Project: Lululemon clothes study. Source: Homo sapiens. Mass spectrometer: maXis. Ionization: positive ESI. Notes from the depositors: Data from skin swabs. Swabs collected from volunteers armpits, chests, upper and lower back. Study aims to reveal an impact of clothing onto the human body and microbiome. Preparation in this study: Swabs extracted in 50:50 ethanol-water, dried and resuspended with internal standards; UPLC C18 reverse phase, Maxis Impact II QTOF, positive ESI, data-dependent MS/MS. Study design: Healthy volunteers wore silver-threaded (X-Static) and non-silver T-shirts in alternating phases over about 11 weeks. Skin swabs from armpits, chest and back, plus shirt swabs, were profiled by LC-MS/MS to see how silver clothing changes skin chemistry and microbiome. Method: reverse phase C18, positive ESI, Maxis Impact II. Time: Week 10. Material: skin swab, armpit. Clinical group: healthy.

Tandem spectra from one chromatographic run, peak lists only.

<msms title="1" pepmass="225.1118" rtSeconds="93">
<x>114.0908 139.0105 155.1002 163.1179 170.0237 179.0711 191.1786 209.1238 209.1613 225.1105</x>
<int>100 28 28 17 35 24 29 27 24 74</int>
</msms>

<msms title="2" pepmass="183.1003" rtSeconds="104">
<x>93.0696 97.9701 119.0877 125.0566 131.0803 137.0976 159.9738 165.0898 177.9890 183.0970</x>
<int>24 23 31 35 28 35 25 35 29 100</int>
</msms>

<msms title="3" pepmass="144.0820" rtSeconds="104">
<x>97.0988 125.0990 125.9781 144.0808</x>
<int>20 26 23 100</int>
</msms>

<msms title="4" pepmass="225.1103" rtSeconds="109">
<x>98.9782 109.1011 127.0715 159.0790 161.1023 167.1049 191.0688 204.0151 209.1542 225.1105</x>
<int>13 18 12 12 13 17 13 12 17 100</int>
</msms>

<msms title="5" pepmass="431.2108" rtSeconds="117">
<x>101.0747 111.0810 129.0679 130.0512 183.0418 201.0558 219.0624 257.1494 258.1550 275.1574</x>
<int>20 30 23 27 34 22 23 100 32 92</int>
</msms>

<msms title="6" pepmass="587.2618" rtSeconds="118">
<x>110.0471 163.0411 275.1540 311.1620 313.1165 314.1162 315.2068 316.9452 501.1728 587.2643</x>
<int>24 24 30 31 100 29 25 24 27 46</int>
</msms>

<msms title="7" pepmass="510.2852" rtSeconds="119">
<x>111.0797 122.0267 129.0666 130.0495 147.0763 236.1326 257.1494 258.1508 275.1595 276.1638</x>
<int>25 12 19 8 10 13 85 13 100 15</int>
</msms>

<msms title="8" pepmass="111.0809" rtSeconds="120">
<x>99.5338 111.0807</x>
<int>37 100</int>
</msms>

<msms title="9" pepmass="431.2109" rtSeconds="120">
<x>129.0657 130.0540 201.0564 219.0606 243.0672 257.1509 258.1543 269.0789 275.1605 310.1052</x>
<int>29 28 51 33 30 100 45 35 94 29</int>
</msms>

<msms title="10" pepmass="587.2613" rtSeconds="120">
<x>243.1367 297.1331 311.1493 312.1934 313.1187 315.1264 366.1271 383.2687 502.1769 587.2689</x>
<int>22 20 20 20 100 21 20 22 29 28</int>
</msms>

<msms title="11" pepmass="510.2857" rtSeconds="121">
<x>111.0811 129.0641 147.0774 236.1308 237.1331 257.1499 258.1509 275.1612 276.1664 297.1376</x>
<int>7 6 7 11 6 62 6 100 11 5</int>
</msms>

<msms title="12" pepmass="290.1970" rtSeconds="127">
<x>95.0841 130.0507 139.0406 145.0510 173.0934 207.0676 213.1078 251.1165 270.1822 290.1970</x>
<int>9 10 16 16 11 11 12 11 13 100</int>
</msms>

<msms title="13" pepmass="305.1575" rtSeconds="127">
<x>97.0673 135.0774 137.0607 138.0630 193.0829 252.0894 269.2436 282.1451 283.1764 305.1568</x>
<int>9 8 35 31 10 10 12 8 13 100</int>
</msms>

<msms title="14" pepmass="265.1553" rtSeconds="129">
<x>146.0860 166.0869 172.0706 218.1728 220.1304 246.0802 246.1646 247.0966 248.0923 249.1465</x>
<int>100 76 48 47 50 47 50 44 55 74</int>
</msms>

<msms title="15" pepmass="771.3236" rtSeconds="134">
<x>97.1144 162.0223 179.0484 293.1526 294.1567 395.1691 501.1641 603.4668 606.6067 641.6282</x>
<int>10 15 85 100 19 11 15 13 10 10</int>
</msms>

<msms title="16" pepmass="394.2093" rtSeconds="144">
<x>110.0727 112.0833 128.1094 130.0503 156.0758 190.0873 239.1392 248.1126 284.0997 394.2075</x>
<int>22 15 37 32 95 15 38 18 15 100</int>
</msms>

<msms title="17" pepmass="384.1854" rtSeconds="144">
<x>111.0736 139.0412 145.1297 199.1489 245.0791 251.1764 254.1544 274.1354 322.1154 384.1847</x>
<int>16 18 18 28 20 22 29 16 17 100</int>
</msms>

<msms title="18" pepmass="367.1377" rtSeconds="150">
<x>163.0463 174.1561 184.0509 193.0841 195.0624 196.0657 202.1074 322.1178 349.1507 365.1571</x>
<int>5 5 5 12 100 10 5 5 5 7</int>
</msms>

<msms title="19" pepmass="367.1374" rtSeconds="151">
<x>115.1139 123.0956 149.0953 195.0616 195.0903 202.0396 205.1283 233.0713 271.0965 319.0693</x>
<int>16 22 14 100 19 20 16 17 21 15</int>
</msms>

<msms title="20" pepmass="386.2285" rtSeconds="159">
<x>111.0804 163.1494 169.0771 209.1549 214.1102 231.0508 233.0758 249.0659 305.0911 386.2250</x>
<int>43 53 35 80 43 47 35 37 40 100</int>
</msms>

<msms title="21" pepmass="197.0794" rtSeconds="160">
<x>121.9537 123.1176 137.0962 137.1358 140.9776 153.1295 155.0652 179.1080 197.0811</x>
<int>13 17 11 15 12 13 21 11 100</int>
</msms>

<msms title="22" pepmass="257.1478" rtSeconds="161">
<x>99.0451 101.0750 111.0816 130.0500 147.0758 207.1351 218.8054 239.0950 239.1627 240.1423</x>
<int>49 45 44 66 100 49 48 77 79 48</int>
</msms>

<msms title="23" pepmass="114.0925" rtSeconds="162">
<x>113.0759 113.0972 114.0908</x>
<int>12 17 100</int>
</msms>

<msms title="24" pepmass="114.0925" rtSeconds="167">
<x>85.0670 96.0206 96.2432 114.0906</x>
<int>11 8 8 100</int>
</msms>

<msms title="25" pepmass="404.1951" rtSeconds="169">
<x>111.0815 129.0662 227.0669 246.0988 251.1050 257.1519 269.1193 287.1254 319.1360 337.1414</x>
<int>85 80 19 22 21 100 53 67 22 22</int>
</msms>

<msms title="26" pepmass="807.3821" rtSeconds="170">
<x>129.0685 251.1032 257.1472 269.1210 287.1259 354.1692 463.2654 464.2653 551.2411 552.2433</x>
<int>25 14 18 24 16 13 16 12 100 48</int>
</msms>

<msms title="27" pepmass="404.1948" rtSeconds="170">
<x>111.0792 113.0691 129.0708 154.0312 251.1064 257.1493 257.1802 269.1194 287.1308 290.1540</x>
<int>43 41 39 33 29 100 31 56 78 35</int>
</msms>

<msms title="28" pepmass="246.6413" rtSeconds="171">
<x>76.0386 85.0281 116.0177 144.0155 153.1304 162.0240 172.1151 195.1310 238.1267 244.1516</x>
<int>85 97 45 55 40 100 63 43 57 57</int>
</msms>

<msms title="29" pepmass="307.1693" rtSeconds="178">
<x>139.0510 162.0215 184.0752 187.1159 271.1585 289.1625 290.1374 292.0925 301.7798 307.1676</x>
<int>33 100 32 43 21 28 91 22 22 27</int>
</msms>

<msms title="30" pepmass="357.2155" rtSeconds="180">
<x>127.9910 139.0784 143.0972 202.1049 216.0982 216.1239 234.9930 250.1584 267.1110 357.2165</x>
<int>24 27 26 44 28 100 27 34 25 92</int>
</msms>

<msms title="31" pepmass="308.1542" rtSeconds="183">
<x>99.0821 130.0543 149.0496 157.1109 165.0773 169.1253 290.1417 290.1796 291.1327 308.1548</x>
<int>31 29 38 31 28 31 58 28 64 100</int>
</msms>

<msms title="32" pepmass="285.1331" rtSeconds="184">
<x>105.0359 125.0639 157.0538 172.0558 184.0628 185.1262 194.0537 233.1569 251.1285 285.1307</x>
<int>25 25 28 25 35 23 29 31 35 100</int>
</msms>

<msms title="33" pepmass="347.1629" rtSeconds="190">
<x>95.0873 103.0609 151.1131 153.0853 162.0228 169.1228 179.0477 231.0652 330.1403 347.1639</x>
<int>32 23 31 24 51 44 93 23 26 100</int>
</msms>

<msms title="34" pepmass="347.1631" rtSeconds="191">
<x>123.1169 151.1133 162.0263 175.0749 179.0480 181.0431 284.1496 293.1765 314.2079 347.1682</x>
<int>37 31 100 31 96 32 33 41 35 75</int>
</msms>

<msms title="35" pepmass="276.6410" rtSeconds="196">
<x>95.0590 105.0050 139.0506 150.0577 151.1330 163.1027 199.1349 203.0916 232.1787 233.1864</x>
<int>35 14 19 27 24 16 13 14 100 31</int>
</msms>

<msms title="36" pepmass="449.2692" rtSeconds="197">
<x>85.0267 167.1415 232.1381 233.0797 234.0813 237.1074 269.1754 362.2343 447.1907 449.2666</x>
<int>16 14 20 42 13 18 20 15 12 100</int>
</msms>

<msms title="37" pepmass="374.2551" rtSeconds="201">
<x>85.0294 111.0795 135.1171 145.0498 149.1319 167.1408 171.1372 199.1685 219.1763 374.2543</x>
<int>2 2 5 4 3 3 11 2 3 100</int>
</msms>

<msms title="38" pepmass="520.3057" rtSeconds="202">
<x>85.0309 144.0971 239.1661 251.1576 283.1902 285.1269 295.1195 328.2489 451.4686 520.3032</x>
<int>6 8 6 8 24 5 6 6 6 100</int>
</msms>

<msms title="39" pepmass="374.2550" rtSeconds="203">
<x>125.0967 135.1169 162.0690 164.1265 167.1103 171.1380 201.0897 297.1678 317.0876 374.2519</x>
<int>9 10 9 9 10 10 9 13 12 100</int>
</msms>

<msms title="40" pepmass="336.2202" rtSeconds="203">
<x>97.0654 97.1027 99.0742 162.0252 173.0946 194.1028 197.1916 214.1680 319.2224 336.2175</x>
<int>64 74 69 100 66 64 79 64 64 79</int>
</msms>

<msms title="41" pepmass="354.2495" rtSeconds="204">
<x>103.0764 147.1003 161.1373 163.1151 169.1029 184.0744 249.1544 321.1751 333.0970 354.2478</x>
<int>15 35 15 14 16 36 14 15 15 100</int>
</msms>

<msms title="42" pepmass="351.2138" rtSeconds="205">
<x>89.0581 129.0905 147.1032 165.1229 235.0883 257.1324 267.1077 294.1461 349.1625 351.2121</x>
<int>19 20 20 24 24 23 19 29 21 100</int>
</msms>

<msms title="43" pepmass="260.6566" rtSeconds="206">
<x>76.0395 85.0279 116.0170 144.0145 162.0211 162.1149 181.1613 199.1685 200.1500 209.1411</x>
<int>13 12 17 16 100 11 12 11 18 12</int>
</msms>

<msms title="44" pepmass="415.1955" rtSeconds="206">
<x>145.0527 149.0980 163.0695 184.0729 184.0918 197.0802 209.1105 273.1501 307.6763 415.1946</x>
<int>9 9 10 9 9 9 10 9 10 100</int>
</msms>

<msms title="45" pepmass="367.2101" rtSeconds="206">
<x>130.0488 177.0647 195.0419 233.1209 249.1108 251.1241 251.1843 265.1385 365.1920 367.2105</x>
<int>12 10 9 13 9 16 16 10 23 100</int>
</msms>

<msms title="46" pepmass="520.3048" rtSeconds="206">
<x>158.1007 215.1335 249.1453 283.1882 285.1913 303.1936 344.1201 420.2983 500.1628 520.3038</x>
<int>22 21 19 32 26 19 21 23 23 100</int>
</msms>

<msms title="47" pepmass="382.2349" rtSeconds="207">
<x>110.0717 119.0856 156.0788 157.0798 211.1041 272.0946 287.1385 350.2651 364.2234 382.2339</x>
<int>34 13 37 13 11 16 11 12 14 100</int>
</msms>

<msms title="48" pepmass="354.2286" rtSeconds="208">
<x>104.1067 179.0495 184.0729 193.1213 211.1298 241.0392 259.1386 297.1896 346.1212 354.2289</x>
<int>18 12 73 48 38 10 10 13 10 100</int>
</msms>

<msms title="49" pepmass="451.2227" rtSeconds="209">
<x>122.0858 128.0789 155.0681 173.0801 184.0783 217.1101 233.0766 265.1390 433.2074 451.2289</x>
<int>45 51 53 73 45 70 55 48 48 100</int>
</msms>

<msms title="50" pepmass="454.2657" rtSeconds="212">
<x>155.0741 173.0810 216.0986 217.1051 239.0879 251.1221 437.2453 437.2569 452.2563 454.2649</x>
<int>21 25 28 28 22 24 33 46 35 100</int>
</msms>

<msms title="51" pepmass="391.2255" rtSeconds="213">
<x>105.0704 121.0629 162.0236 167.1049 195.1793 212.1590 213.0941 213.1864 374.2067 391.2215</x>
<int>18 17 21 16 27 17 19 33 25 100</int>
</msms>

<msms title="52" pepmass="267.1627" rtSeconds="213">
<x>122.0114 145.1106 153.0907 156.0942 171.1190 184.0733 217.8913 248.0876 260.1760 267.1597</x>
<int>26 25 28 27 26 28 30 29 32 100</int>
</msms>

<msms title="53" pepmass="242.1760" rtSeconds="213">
<x>114.1016 123.1115 165.1286 166.9428 207.1409 223.0898 225.1529 226.1521 229.0784 242.1766</x>
<int>19 20 20 20 18 17 17 17 17 100</int>
</msms>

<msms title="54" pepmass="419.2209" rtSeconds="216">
<x>99.0822 152.0249 195.0219 223.1695 241.1781 317.1193 320.6646 326.0883 386.2294 419.2244</x>
<int>28 26 31 51 73 46 33 26 27 100</int>
</msms>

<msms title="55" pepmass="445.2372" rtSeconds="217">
<x>167.0414 167.0716 210.0948 228.1110 270.0779 331.1316 332.1361 333.1330 342.2092 445.2353</x>
<int>6 6 10 7 8 100 9 6 6 60</int>
</msms>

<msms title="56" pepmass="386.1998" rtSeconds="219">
<x>151.1080 211.1318 231.0319 272.0956 273.0990 274.1097 351.2099 367.2447 370.1954 386.1980</x>
<int>13 14 12 67 16 54 15 15 19 100</int>
</msms>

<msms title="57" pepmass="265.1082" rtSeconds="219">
<x>81.0705 99.0829 116.0152 117.0686 121.1085 124.0453 151.1008 175.0768 219.1299 242.1380</x>
<int>92 82 72 100 82 74 74 72 80 87</int>
</msms>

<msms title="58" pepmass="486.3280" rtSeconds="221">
<x>129.0895 134.1025 141.0582 145.1005 167.1096 223.9972 279.1561 289.1528 340.2457 486.3269</x>
<int>17 14 15 25 24 14 15 14 25 100</int>
</msms>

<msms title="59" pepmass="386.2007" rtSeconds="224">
<x>167.0711 203.1197 273.1598 274.1099 313.1215 333.2464 367.2740 368.2711 369.1864 386.1994</x>
<int>25 20 20 37 19 19 36 34 27 100</int>
</msms>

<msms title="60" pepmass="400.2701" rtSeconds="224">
<x>99.0645 99.0800 133.1059 151.1450 161.1331 197.1571 269.0773 299.2049 381.1979 400.2697</x>
<int>7 13 9 7 13 8 8 7 10 100</int>
</msms>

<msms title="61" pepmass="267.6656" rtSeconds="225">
<x>76.0372 99.0414 103.0468 116.0191 144.0135 162.0217 169.1366 209.1163 215.1654 249.1477</x>
<int>38 28 32 44 49 100 37 35 28 41</int>
</msms>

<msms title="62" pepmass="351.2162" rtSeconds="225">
<x>113.0656 157.1055 159.1155 171.1003 173.1314 255.2092 256.2142 333.1736 335.0701 351.2119</x>
<int>21 39 21 21 20 72 34 25 21 100</int>
</msms>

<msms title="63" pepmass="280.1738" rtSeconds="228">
<x>85.0305 107.0866 121.9717 137.1317 157.0535 162.1073 163.1145 205.0918 244.1546 257.1698</x>
<int>68 100 76 100 64 74 76 68 62 62</int>
</msms>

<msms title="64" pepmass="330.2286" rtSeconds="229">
<x>104.1055 109.0675 127.1114 184.0736 185.0806 221.1242 260.2136 295.1876 328.2263 330.2269</x>
<int>8 7 15 44 12 7 7 9 9 100</int>
</msms>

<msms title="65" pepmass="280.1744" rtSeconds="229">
<x>85.0305 87.0461 93.0715 99.0795 101.0673 122.0259 161.1322 165.0922 220.1614 280.1738</x>
<int>86 37 36 64 44 100 41 36 62 70</int>
</msms>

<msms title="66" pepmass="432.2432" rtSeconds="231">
<x>95.0490 99.0832 233.1917 293.2161 311.2232 316.1620 398.2385 399.2009 414.2177 432.2409</x>
<int>13 13 19 17 23 15 13 16 13 100</int>
</msms>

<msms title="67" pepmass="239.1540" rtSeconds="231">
<x>85.0272 86.9896 105.0036 162.1131 200.0795 216.1592 223.1289 229.0923 230.7561 231.1478</x>
<int>43 49 76 57 57 100 44 54 72 71</int>
</msms>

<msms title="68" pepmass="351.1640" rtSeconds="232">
<x>157.1006 183.1058 187.1517 197.1307 211.1154 213.1515 253.1955 254.1975 255.2041 351.1665</x>
<int>22 16 14 15 14 14 100 41 16 51</int>
</msms>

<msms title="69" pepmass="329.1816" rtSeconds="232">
<x>99.0835 104.1076 109.1008 114.0915 144.0445 184.0734 257.1548 258.1129 321.1645 329.1807</x>
<int>12 49 13 9 9 100 11 20 9 27</int>
</msms>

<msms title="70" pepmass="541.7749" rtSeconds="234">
<x>104.1079 141.1315 162.0262 184.0718 269.1752 271.2041 357.6889 358.1967 358.6895 438.2724</x>
<int>43 36 41 85 52 100 96 56 65 35</int>
</msms>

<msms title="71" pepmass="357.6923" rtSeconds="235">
<x>94.0314 104.1090 144.1090 162.0222 184.0738 258.1136 269.1777 306.1791 341.2006 357.6952</x>
<int>22 75 23 22 100 19 38 22 21 23</int>
</msms>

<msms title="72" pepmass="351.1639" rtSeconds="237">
<x>140.0762 142.0266 147.1180 159.1180 173.1305 253.1950 333.2054 335.2245 349.1883 351.1599</x>
<int>13 15 14 25 15 100 18 14 15 33</int>
</msms>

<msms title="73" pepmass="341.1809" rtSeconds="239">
<x>99.0817 104.1091 135.0809 147.0779 155.1443 184.0745 200.1450 203.1016 258.1070 341.1828</x>
<int>31 36 24 17 27 100 15 14 43 28</int>
</msms>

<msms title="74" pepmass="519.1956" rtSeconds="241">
<x>169.1004 179.0310 189.1272 261.1117 397.2229 419.2834 476.2057 481.2820 516.3065 519.1937</x>
<int>10 10 11 10 10 10 18 12 17 100</int>
</msms>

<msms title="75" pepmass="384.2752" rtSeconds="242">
<x>104.1074 116.0167 147.1119 184.0740 198.1413 213.1653 253.1968 382.1925 382.2628 384.2753</x>
<int>11 11 7 36 10 12 7 11 17 100</int>
</msms>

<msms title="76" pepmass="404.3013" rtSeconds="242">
<x>95.0843 97.0715 191.1071 197.1055 207.1817 213.0821 231.1686 300.0947 387.2371 404.3017</x>
<int>11 9 9 9 9 9 9 9 14 100</int>
</msms>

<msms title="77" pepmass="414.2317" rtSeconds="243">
<x>132.0120 133.1036 161.0962 205.1239 254.1252 275.1995 300.1262 301.1298 399.2418 414.2299</x>
<int>8 10 8 9 8 10 55 21 8 100</int>
</msms>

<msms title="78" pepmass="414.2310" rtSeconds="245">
<x>161.1350 255.2095 277.2172 295.2253 300.1286 302.1161 323.8006 353.1796 412.2733 414.2347</x>
<int>20 44 19 35 100 16 19 49 17 38</int>
</msms>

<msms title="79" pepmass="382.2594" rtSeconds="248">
<x>85.0269 99.0800 107.0506 133.0639 167.0710 203.1443 209.0753 323.1823 347.2263 382.2591</x>
<int>7 7 11 5 4 6 5 4 6 100</int>
</msms>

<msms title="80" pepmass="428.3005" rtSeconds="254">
<x>101.0613 147.1179 168.1152 189.2286 190.1666 203.0744 411.3049 412.2900 426.2894 428.3000</x>
<int>23 29 26 23 24 23 27 63 30 100</int>
</msms>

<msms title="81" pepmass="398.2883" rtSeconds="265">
<x>99.0795 121.1042 132.8946 165.0846 237.1778 273.1137 279.0731 287.1484 295.1985 398.2907</x>
<int>26 16 14 17 15 14 14 14 15 100</int>
</msms>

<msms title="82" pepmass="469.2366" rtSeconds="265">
<x>130.0503 161.1338 163.0771 233.0940 357.1471 359.1674 360.1734 366.2037 467.2236 469.2334</x>
<int>47 33 44 47 57 67 43 39 37 100</int>
</msms>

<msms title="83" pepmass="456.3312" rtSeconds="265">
<x>107.0843 177.1362 215.1450 227.1240 315.1969 323.1807 356.3129 357.3094 439.2688 456.3333</x>
<int>22 24 21 27 21 35 100 18 19 64</int>
</msms>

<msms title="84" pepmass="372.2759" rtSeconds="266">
<x>95.0849 151.1501 169.1615 183.1743 185.0333 255.2077 279.2298 297.2391 313.1974 372.2745</x>
<int>22 11 11 10 9 8 16 9 9 100</int>
</msms>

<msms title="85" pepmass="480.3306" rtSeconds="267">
<x>111.0818 184.0756 190.9556 280.2822 327.2066 375.1683 460.3111 465.2859 478.2506 480.3310</x>
<int>24 28 25 23 22 24 22 33 22 100</int>
</msms>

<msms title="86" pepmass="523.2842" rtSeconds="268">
<x>133.0881 137.1040 173.0997 187.0250 201.1623 278.2666 345.2416 521.2782 521.3469 523.2891</x>
<int>24 21 19 19 19 20 27 19 34 100</int>
</msms>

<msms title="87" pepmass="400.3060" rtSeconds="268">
<x>85.0274 127.1145 203.1793 212.1594 240.2373 303.1982 380.2205 383.2422 398.2773 400.3070</x>
<int>9 9 9 9 13 9 9 9 12 100</int>
</msms>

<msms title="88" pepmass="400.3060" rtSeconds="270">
<x>111.0903 135.1218 180.1763 203.1825 232.1188 240.2303 252.1471 371.9702 398.2946 400.3056</x>
<int>13 16 14 18 14 27 18 14 21 100</int>
</msms>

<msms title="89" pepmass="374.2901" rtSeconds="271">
<x>85.0289 91.0538 94.0732 148.0758 149.0589 177.1610 298.2056 309.1029 372.2720 374.2903</x>
<int>17 7 5 6 6 5 6 5 6 100</int>
</msms>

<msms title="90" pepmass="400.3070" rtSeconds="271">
<x>85.0431 91.0576 137.0987 221.1925 240.2351 296.0749 344.2712 383.2495 398.2849 400.3066</x>
<int>13 16 13 13 25 16 15 15 16 100</int>
</msms>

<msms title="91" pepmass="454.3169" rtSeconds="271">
<x>95.0881 99.0750 139.1466 145.1029 163.1152 189.1243 202.0737 205.2058 426.7129 454.3173</x>
<int>17 16 16 15 19 15 15 16 16 100</int>
</msms>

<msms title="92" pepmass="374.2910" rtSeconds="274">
<x>85.0297 145.0475 177.1642 195.1730 210.1039 295.1950 297.2059 372.2397 372.2728 374.2905</x>
<int>5 4 2 6 2 4 2 11 14 100</int>
</msms>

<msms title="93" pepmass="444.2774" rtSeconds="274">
<x>97.1047 129.0657 141.0843 173.1342 305.2483 323.2559 407.2315 407.2918 429.2563 444.2734</x>
<int>35 34 35 60 58 39 35 35 41 100</int>
</msms>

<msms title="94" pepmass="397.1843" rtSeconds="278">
<x>159.1362 167.1069 177.1624 211.1355 359.2060 379.1861 379.2908 379.3549 387.1971 397.1820</x>
<int>12 10 10 14 12 13 12 12 12 100</int>
</msms>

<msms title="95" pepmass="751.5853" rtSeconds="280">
<x>240.2319 241.2358 342.2617 343.2948 344.2967 345.2987 363.1722 365.2800 412.3171 749.4595</x>
<int>100 10 6 78 24 5 5 12 5 6</int>
</msms>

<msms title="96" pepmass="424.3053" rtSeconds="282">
<x>91.0538 95.0862 112.0746 113.0507 121.0998 124.0875 131.0803 144.0978 217.1955 424.3065</x>
<int>8 8 9 8 15 8 8 8 13 100</int>
</msms>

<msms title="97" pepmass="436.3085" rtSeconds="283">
<x>107.0863 131.1064 144.0924 191.1123 209.1668 231.2137 417.2685 425.2168 434.2740 436.3041</x>
<int>42 46 41 50 48 52 42 46 41 100</int>
</msms>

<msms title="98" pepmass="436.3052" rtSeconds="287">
<x>119.0841 135.1031 135.1216 145.0479 161.0963 242.1198 257.2063 290.6825 427.2113 436.3037</x>
<int>5 4 4 4 4 4 4 6 4 100</int>
</msms>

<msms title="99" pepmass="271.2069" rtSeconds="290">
<x>94.0714 97.0675 131.0896 137.1338 173.1358 203.0944 216.1513 253.1935 254.2479 271.2107</x>
<int>77 67 67 69 69 81 75 81 73 100</int>
</msms>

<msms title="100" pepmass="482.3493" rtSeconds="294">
<x>171.0818 183.1011 183.1815 230.2467 245.1343 305.1274 435.2245 466.2749 467.2731 482.3486</x>
<int>28 28 30 52 29 28 42 28 30 100</int>
</msms>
